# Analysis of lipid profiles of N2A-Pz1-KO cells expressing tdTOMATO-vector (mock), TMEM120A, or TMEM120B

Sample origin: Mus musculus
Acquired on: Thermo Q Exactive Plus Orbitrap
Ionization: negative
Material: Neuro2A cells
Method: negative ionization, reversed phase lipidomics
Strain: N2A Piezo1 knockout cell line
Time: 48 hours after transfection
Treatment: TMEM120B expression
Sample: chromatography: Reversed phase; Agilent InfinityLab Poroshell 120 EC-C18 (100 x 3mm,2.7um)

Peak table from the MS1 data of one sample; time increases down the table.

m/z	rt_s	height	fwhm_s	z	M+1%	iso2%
429.0540	1070	9.3e4	9	-	-	-
286.0390	1073	1.1e5	2	-	-	-
283.1039	1076	5.5e4	218	-	-	-
286.0390	1078	9.6e4	5	-	-	-
239.1290	1079	9.2e4	17	-	-	-
286.0390	1083	1.1e5	7	-	-	-
239.1289	1087	6.9e4	3	-	-	-
286.0391	1088	9.0e4	3	-	-	-
239.1290	1093	8.2e4	5	-	-	-
286.0390	1094	1.3e5	8	-	-	-
468.2472	1094	7.2e4	375	-	-	-
286.0390	1100	1.2e5	4	-	-	-
239.1290	1102	8.5e4	16	-	-	-
217.0286	1102	6.2e4	262	-	-	-
239.0957	1103	5.8e4	6	-	-	-
286.0390	1107	1.4e5	9	-	-	-
286.0390	1110	1.2e5	2	-	-	-
315.0928	1110	9.3e4	365	-	-	-
343.1240	1113	1.5e5	405	-	-	-
239.1290	1114	7.7e4	5	-	-	-
286.0390	1114	1.2e5	3	-	-	-
323.0068	1115	4.8e4	66	-	-	-
286.0391	1116	1.1e5	4	-	-	-
405.3010	1116	6.1e4	191	-	-	-
299.2016	1116	4.9e4	40	-	-	-
239.1290	1117	7.7e4	8	-	-	-
239.0956	1117	5.6e4	11	-	-	-
286.0390	1125	1.2e5	12	1	13	-
239.0957	1128	5.9e4	16	-	-	-
405.0099	1129	6.9e4	236	-	-	-
318.9497	1132	5.2e4	268	-	-	-
286.0390	1133	1.3e5	6	-	-	-
239.1290	1133	7.8e4	13	-	-	-
239.0954	1138	5.6e4	2	-	-	-
239.1289	1139	8.1e4	5	-	-	-
286.0390	1142	1.2e5	6	-	-	-
239.1290	1143	7.8e4	8	-	-	-
239.0956	1146	5.8e4	9	-	-	-
286.0390	1147	1.3e5	12	-	-	-
338.2393	1148	1.4e5	316	-	-	-
239.0956	1154	5.8e4	7	-	-	-
239.1290	1155	7.6e4	9	-	-	-
366.2706	1159	1.3e5	343	-	-	-
286.0390	1159	1.4e5	6	1	11	-
239.0957	1160	5.4e4	20	-	-	-
241.2174	1161	2.1e5	73	-	-	-
239.1290	1163	6.5e4	4	-	-	-
286.0390	1164	1.3e5	6	-	-	-
347.0511	1165	3.3e5	266	-	-	-
239.1289	1167	8.4e4	4	-	-	-
239.1289	1170	7.3e4	3	-	-	-
286.0390	1171	1.5e5	13	-	-	-
239.1290	1173	6.8e4	7	1	24	-
260.9911	1179	1.3e5	264	-	-	-
239.1289	1180	7.7e4	3	1	17	-
239.0957	1184	5.9e4	15	-	-	-
286.0390	1185	1.3e5	8	-	-	-
348.0545	1188	7.2e4	219	-	-	-
239.1290	1189	7.5e4	11	-	-	-
286.0390	1191	1.2e5	2	-	-	-
286.0390	1195	1.3e5	7	-	-	-
239.0956	1197	5.5e4	10	-	-	-
239.1290	1203	7.5e4	12	-	-	-
239.0956	1209	5.3e4	6	-	-	-
239.1289	1211	6.7e4	6	-	-	-
205.0368	1215	5.6e4	234	-	-	-
239.0956	1216	5.1e4	10	-	-	-
286.0390	1216	1.4e5	48	-	-	-
705.9216	1216	5.1e4	114	-	-	-
347.1509	1218	1.0e5	348	-	-	-
241.2174	1219	1.8e5	44	-	-	-
239.1290	1221	6.3e4	8	-	-	-
239.0956	1225	5.0e4	9	-	-	-
239.1290	1226	7.8e4	7	-	-	-
407.1873	1227	1.1e5	270	-	-	-
511.0572	1232	9.1e4	234	-	-	-
344.9912	1232	6.8e4	245	-	-	-
447.2703	1233	1.5e5	255	-	-	-
239.1289	1234	6.7e4	5	-	-	-
262.9882	1234	5.2e4	219	-	-	-
239.1289	1237	6.5e4	3	-	-	-
239.0956	1238	5.3e4	10	-	-	-
421.2031	1240	7.1e4	256	-	-	-
239.1290	1241	7.5e4	8	-	-	-
257.2399	1243	1.0e5	56	-	-	-
448.2737	1245	5.0e4	115	-	-	-
370.0131	1248	1.6e5	253	-	-	-
345.9686	1248	8.0e4	252	-	-	-
286.0390	1249	1.3e5	4	-	-	-
487.0128	1251	4.8e4	199	-	-	-
241.2174	1252	1.9e5	78	-	-	-
286.0390	1252	1.3e5	6	-	-	-
239.0956	1253	5.8e4	20	-	-	-
410.1618	1253	5.7e4	47	-	-	-
219.0065	1254	6.2e4	163	-	-	-
509.9747	1258	5.1e4	221	-	-	-
509.2858	1262	6.8e4	225	-	-	-
239.1290	1265	7.3e4	23	-	-	-
343.0512	1266	4.9e4	143	-	-	-
286.0390	1267	1.4e5	27	-	-	-
